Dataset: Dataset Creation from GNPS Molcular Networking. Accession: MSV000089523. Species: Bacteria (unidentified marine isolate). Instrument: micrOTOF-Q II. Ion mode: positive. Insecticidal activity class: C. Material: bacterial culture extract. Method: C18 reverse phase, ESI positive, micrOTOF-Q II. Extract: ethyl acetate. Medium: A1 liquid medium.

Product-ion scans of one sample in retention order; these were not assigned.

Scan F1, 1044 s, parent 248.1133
top (70-100%): [129.0549]
high (30-70%): [102.0432 133.0497]
mid (10-30%): [115.0533 128.0497 130.0609]
low (0-10%): [103.0434 105.0535 134.0532 143.0679 146.0543 161.0479 220.1133]

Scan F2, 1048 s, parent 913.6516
top (70-100%): [414.2986 450.3178]
high (30-70%): [899.6324]
mid (10-30%): [339.2650 415.3024 432.3099 451.3224]
low (0-10%): [304.1860 321.2528 340.2661 416.3043 452.3262 467.3415 900.6317]

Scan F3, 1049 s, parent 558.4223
top (70-100%): [541.3959]
high (30-70%): [117.0929 291.2176 558.4141]
mid (10-30%): [309.2426 349.2603 355.2771 386.2485 408.3278 425.2946 494.2776 539.3530 542.3877 556.3292]

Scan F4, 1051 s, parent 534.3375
top (70-100%): [95.0454 111.0437 517.2271 532.3610]
high (30-70%): [277.2069 353.2694 369.2350 396.3447 398.1387 499.2981 518.2184 532.2299]
mid (10-30%): [325.1270 386.2187]

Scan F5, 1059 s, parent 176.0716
top (70-100%): [130.0618]
high (30-70%): [98.0647 103.0451 105.0470 117.0480 146.0640]
mid (10-30%): [112.0119 113.0887]

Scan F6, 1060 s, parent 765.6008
top (70-100%): [374.2878]
high (30-70%): [356.2811]
mid (10-30%): [120.0630 375.2877 392.3097]
low (0-10%): [102.0534 338.2673 339.2626 357.2792 358.2809 372.2658 376.2856 396.2743]

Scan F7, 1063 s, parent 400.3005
top (70-100%): [382.2580 398.3304]
high (30-70%): [102.0637 105.0643 121.0659 277.2107 283.2443 293.1018 366.2903 384.3048 398.0990]
mid (10-30%): [98.0940 104.0640 383.3027]

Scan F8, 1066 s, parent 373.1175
top (70-100%): [109.0279 120.0629 356.2790 373.1173]
high (30-70%): [95.0451 102.0521 338.2681]
mid (10-30%): [91.0487 105.0653 111.0513 128.0502 355.2697 357.2726 371.2495]

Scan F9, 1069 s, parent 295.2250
top (70-100%): [107.0537 278.2101 279.0484]
high (30-70%): [91.0483 117.0947 118.0645 124.0939 131.0591 135.0966 141.0759 277.1984]
mid (10-30%): [108.0542 276.2044 282.1920]

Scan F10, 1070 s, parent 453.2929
top (70-100%): [415.3016 453.2928]
mid (10-30%): [109.1044 282.0897 285.1295 310.2403 326.2292 327.2424 336.2738 339.2563 340.2759 414.3160 419.2711 451.3281]

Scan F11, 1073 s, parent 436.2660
top (70-100%): [436.2625]
mid (10-30%): [374.2669]
low (0-10%): [97.0566 106.0251 131.0785 269.0996 317.2158 319.2166 353.2162 375.2673 392.2336 400.2762 418.2618 420.2423]

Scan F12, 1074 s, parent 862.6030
top (70-100%): [396.2693 397.2736]
mid (10-30%): [334.2681 374.2850 398.2698 399.2726 436.2637 489.3092 490.3160 492.2878]
low (0-10%): [416.3026 434.2604 472.2951 491.2609]

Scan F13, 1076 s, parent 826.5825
top (70-100%): [396.2695]
high (30-70%): [397.2731 453.2922]
mid (10-30%): [454.2907]
low (0-10%): [295.2245 334.2711 374.2938 378.2563 380.2408 398.2717 416.2841 452.2184 455.1628 456.2497]

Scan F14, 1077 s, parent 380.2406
top (70-100%): [380.2412]
mid (10-30%): [362.2324 378.3033]
low (0-10%): [222.0036 275.1949 303.0094 318.2836 336.2656 342.2770 363.2317 364.2743 365.1690 378.1219 378.4462]

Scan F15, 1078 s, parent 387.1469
top (70-100%): [387.1460]
high (30-70%): [368.3119]
low (0-10%): [95.0782 105.0619 120.0612 267.0824 281.1088 282.1573 333.2716 350.2963 352.2736 359.1442 369.3021 385.2668]

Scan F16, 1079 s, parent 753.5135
top (70-100%): [380.2390]
high (30-70%): [396.2689]
mid (10-30%): [381.2411 382.2533 397.2661]
low (0-10%): [293.1991 356.2741 362.2278 374.2941 375.2767 383.2521 398.2668 436.2666 438.2700]

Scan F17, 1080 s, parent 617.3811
top (70-100%): [412.2838]
high (30-70%): [430.2842 448.3019]
mid (10-30%): [337.2506 413.2820 564.3250]
low (0-10%): [130.0409 319.2422 431.2995 449.3140 450.3044 582.3431 583.3596 600.3455]

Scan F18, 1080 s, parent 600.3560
top (70-100%): [412.2823]
mid (10-30%): [319.2447 337.2453 413.2784 430.2891]
low (0-10%): [306.1071 320.2419 338.2448 342.2722 352.2320 396.2642 414.2874 448.3081 454.2612]

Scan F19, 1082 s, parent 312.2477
top (70-100%): [296.2728]
high (30-70%): [91.0553 95.0827 97.0079 104.0555 105.0745 121.0227 121.0774 127.0406 264.0793 268.1438 283.1146 296.1820 310.2217]

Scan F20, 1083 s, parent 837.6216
top (70-100%): [374.2887 464.3347 465.3378]
high (30-70%): [120.0626 356.2770 357.2790 375.2896 428.3149 429.3177 446.3254 447.3313]
mid (10-30%): [339.2657 340.2689 466.3288]

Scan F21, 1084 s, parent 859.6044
top (70-100%): [396.2695 397.2755]
high (30-70%): [486.3166 487.3201]
mid (10-30%): [398.2786 488.3106]
low (0-10%): [334.2755 356.2662 378.2634 379.2628 399.2644 489.3229]

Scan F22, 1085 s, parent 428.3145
top (70-100%): [355.2574 366.1791 394.3242]
high (30-70%): [105.0649 107.0821 271.1958 293.2021 338.2724 339.2628 353.2499 411.2935 412.2597 413.2792]
mid (10-30%): [399.3241]

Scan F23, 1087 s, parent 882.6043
top (70-100%): [374.2785 375.2908 438.2784]
high (30-70%): [120.0644 355.2627 356.2731 357.2835 376.2890 440.2856 454.2851 464.3290 512.3412 526.3234]
mid (10-30%): [358.2710]

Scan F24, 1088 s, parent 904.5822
top (70-100%): [531.2845 532.3028 533.2849]
high (30-70%): [396.2917 400.2976 413.2583 414.2614 416.2903 424.3001 440.2982 441.2998 442.3117 474.2794 534.2794]

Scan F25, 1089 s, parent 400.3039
top (70-100%): [336.2796 349.2764 367.2624 382.2787 384.2739 398.3430]
high (30-70%): [111.0381 126.0372 277.2104 281.0795 285.0971 314.2279 364.2301 398.1772]

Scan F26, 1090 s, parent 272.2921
top (70-100%): [272.2921]
mid (10-30%): [91.0466 95.0803 107.0936 227.1314]
low (0-10%): [105.0683 109.0912 130.0693 133.0557 226.1316 256.1234]

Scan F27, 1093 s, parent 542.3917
top (70-100%): [471.3431 489.3516]
high (30-70%): [105.0689 337.2554 353.2433 355.2618 356.2710 371.2583 373.2800 389.2675 472.3470 507.3637 540.3369]
mid (10-30%): [522.3054]

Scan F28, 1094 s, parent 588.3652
top (70-100%): [588.3582]
mid (10-30%): [586.3500]
low (0-10%): [95.0784 107.0809 202.1713 280.1329 397.2719 443.2144 452.1747 514.2571 515.3215 533.3586 553.3441 570.3126]

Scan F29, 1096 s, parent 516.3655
top (70-100%): [338.2711 391.2815]
high (30-70%): [102.0430 107.0837 121.0992 296.1631 320.2607 380.2329 382.2705 499.3200 500.2305 514.2806]
mid (10-30%): [111.0781 199.1773]

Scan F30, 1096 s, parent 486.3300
top (70-100%): [130.0633]
high (30-70%): [101.0592 109.0914 128.0395 310.1885 310.2811 350.2419 355.2560 364.2438 397.2628 467.2237 467.3020 468.3115 484.2706]

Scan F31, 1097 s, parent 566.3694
top (70-100%): [414.2980]
high (30-70%): [514.3549]
mid (10-30%): [415.3008 515.3602 532.3480]
low (0-10%): [339.2788 404.2361 412.2837 431.2977 512.3545 530.3943 548.3951 564.2003 564.3409]

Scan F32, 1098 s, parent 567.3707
top (70-100%): [414.2991]
high (30-70%): [514.3487]
mid (10-30%): [415.3037 515.3510 532.3546]
low (0-10%): [107.0787 321.2606 339.2642 416.3025 432.3022 496.3419 530.3544 533.3707 548.3795]

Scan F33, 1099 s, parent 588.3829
top (70-100%): [588.3812]
low (0-10%): [120.0759 316.1068 359.2547 372.1687 404.2000 405.1287 421.2713 454.2875 472.3026 473.2938 550.3301 570.3307 585.3431]

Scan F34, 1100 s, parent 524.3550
top (70-100%): [355.2625 373.2716]
high (30-70%): [374.2739]
mid (10-30%): [356.2675 412.2806 473.3380 486.3178 487.3295]
low (0-10%): [105.0697 121.0912 295.0509 316.1335 455.3175 522.3186]

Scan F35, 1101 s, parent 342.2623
top (70-100%): [106.0474 326.2640]
mid (10-30%): [93.0613 104.0748 109.1048 115.0510 118.0816 280.2547 298.2878 307.2443 309.1054 340.1812]
low (0-10%): [125.0288 324.2817]

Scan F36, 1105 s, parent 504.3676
top (70-100%): [504.3638]
low (0-10%): [119.0737 131.0821 277.2139 318.0991 339.2581 352.2487 418.2766 429.2899 468.3282 470.3377 487.3287 502.1689 502.3744]

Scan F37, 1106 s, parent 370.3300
top (70-100%): [354.2592]
high (30-70%): [332.2910 333.2990 350.3021]
mid (10-30%): [95.0175 102.0543 105.0705 120.0673 295.1232 320.3021 336.1610 351.3072 355.2563 368.1224]

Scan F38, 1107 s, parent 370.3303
top (70-100%): [332.2948]
high (30-70%): [368.0997 370.3297]
mid (10-30%): [95.0066 102.0605 129.0552 279.2200 320.2856 333.2957 336.2565 350.2910 352.2966 354.2679 355.2596]

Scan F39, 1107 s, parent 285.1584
top (70-100%): [285.1580]
high (30-70%): [134.0803 149.1057]
mid (10-30%): [92.0454 107.0767 123.1105 133.0720]
low (0-10%): [91.0475 94.0648 109.0720 115.0455 118.0448 267.1550 283.0893]

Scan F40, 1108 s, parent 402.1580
top (70-100%): [374.1629 402.1557]
mid (10-30%): [375.1631 376.1577]
low (0-10%): [91.0588 281.1068 334.1348 349.2873 355.1277 367.2853 372.1577 373.1530 384.2975 386.2651]

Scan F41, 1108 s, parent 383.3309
top (70-100%): [381.3300]
mid (10-30%): [105.0677 366.2603 368.2674 381.2026]
low (0-10%): [91.0576 98.0908 102.0505 108.0846 277.2080 350.2693 364.2615 375.7615 380.3296]

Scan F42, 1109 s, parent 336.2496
top (70-100%): [336.2510]
mid (10-30%): [96.0408]
low (0-10%): [92.0521 95.0852 107.0768 108.0516 262.0578 274.0739 277.1004 284.8985 292.1909 317.2356 321.1625 334.2164]

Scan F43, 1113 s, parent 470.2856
top (70-100%): [311.2269 435.2426]
high (30-70%): [274.1003 342.2540 415.3147 468.2841]
mid (10-30%): [109.0974 266.2103 283.2370 312.2248 397.3034 398.3076 436.2560 454.2776]

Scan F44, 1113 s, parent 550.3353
top (70-100%): [414.2990]
high (30-70%): [415.3004]
mid (10-30%): [339.2669]
low (0-10%): [105.0645 107.0863 321.2503 382.2873 416.3031 432.3205 512.3680 530.3796 532.3041 548.3863 550.3288]

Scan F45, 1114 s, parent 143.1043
top (70-100%): [112.0231]
high (30-70%): [113.0253 114.0291]
mid (10-30%): [141.4343]
low (0-10%): [112.6639]

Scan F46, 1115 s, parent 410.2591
top (70-100%): [392.2616]
high (30-70%): [364.1960 394.2561 408.2780]
mid (10-30%): [102.0562 105.0672 291.1815 294.1716 311.1870 312.1713 318.1832 373.2607 391.2471 393.2805]

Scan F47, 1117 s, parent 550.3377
top (70-100%): [414.2983]
mid (10-30%): [339.2626 415.3036]
low (0-10%): [107.0805 119.0797 321.2542 340.2695 382.2906 394.2522 416.3082 432.3158 514.3467 532.3203 550.3405]

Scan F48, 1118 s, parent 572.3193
top (70-100%): [572.3154]
low (0-10%): [98.9752 109.0271 289.1729 290.2096 328.9997 340.2682 454.2788 500.9708 519.3348 554.2844 556.3103 557.2308 570.3369]

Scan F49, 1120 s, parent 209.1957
top (70-100%): [115.0560]
high (30-70%): [93.0598 109.1000 116.0493]
mid (10-30%): [95.0780 97.0613 98.9998 99.0767 103.0354 108.0895 121.0891 128.0440 134.1004 135.0751]

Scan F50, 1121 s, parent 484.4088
top (70-100%): [484.4063]
mid (10-30%): [482.3059]
low (0-10%): [114.0556 296.2910 297.2997 320.2510 339.2697 367.3774 373.2778 423.1940 443.2627 464.2829 467.3932 468.2559]

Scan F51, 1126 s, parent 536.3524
top (70-100%): [410.2685 428.2764]
high (30-70%): [335.2430 414.3044 500.3398]
mid (10-30%): [336.2411 353.2562 364.2344 411.2758 415.2894 429.2749 447.2744 486.3347 501.3337]

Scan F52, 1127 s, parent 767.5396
top (70-100%): [394.2565]
high (30-70%): [396.2684]
mid (10-30%): [332.2525 395.2593 397.2698]
low (0-10%): [110.0661 293.2064 376.2446 378.2584]

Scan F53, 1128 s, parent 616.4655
top (70-100%): [599.4385]
high (30-70%): [117.0884 130.0459 291.2197 407.2910 578.3477 614.4042]
mid (10-30%): [133.0879 255.1698 310.0798 349.2702 444.3358 579.3409 600.4440]

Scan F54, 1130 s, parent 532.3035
top (70-100%): [532.3057]
mid (10-30%): [126.0363 514.2968 530.3226]
low (0-10%): [97.9994 99.0191 289.1772 290.1761 354.2389 364.2807 415.2941 512.2090 515.2999 516.2822]

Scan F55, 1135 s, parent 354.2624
top (70-100%): [352.2787]
high (30-70%): [130.0629 308.2468]
mid (10-30%): [96.0352 103.0483 110.0849 124.0721 263.2649 269.1107 312.2391 317.1949 319.2149 334.2774 335.2620]

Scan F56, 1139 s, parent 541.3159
top (70-100%): [486.3552]
high (30-70%): [468.3459 487.3611 504.3690]
mid (10-30%): [469.3450 505.3723 541.3122]
low (0-10%): [105.0644 107.0866 321.2579 339.2650 371.2539 488.3544 506.3710]

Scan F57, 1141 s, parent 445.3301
top (70-100%): [330.1254 355.2676 427.3132]
high (30-70%): [105.0662 119.0852 337.2486 413.2892 426.3499 428.3187 443.2333]
mid (10-30%): [112.0132 310.1921 327.1689 412.2743]

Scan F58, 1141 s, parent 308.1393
top (70-100%): [105.0742 306.2917]
high (30-70%): [99.0386 101.0534 105.0245 107.0664 271.1610 272.1918 291.1962 308.1356]
mid (10-30%): [253.1972 271.3393 281.2197 304.3029]

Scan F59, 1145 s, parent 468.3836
top (70-100%): [468.3802]
high (30-70%): [380.3283]
low (0-10%): [98.0929 105.0721 364.3002 381.3341 382.3385 383.3409 450.2775 466.3103]

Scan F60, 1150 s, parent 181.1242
top (70-100%): [95.0473 97.0614 109.0601]
high (30-70%): [93.0668 110.0687 111.0924 119.0427 121.0607 123.0735 126.0653 139.0814 164.0162 181.1275]
low (0-10%): [116.1517]
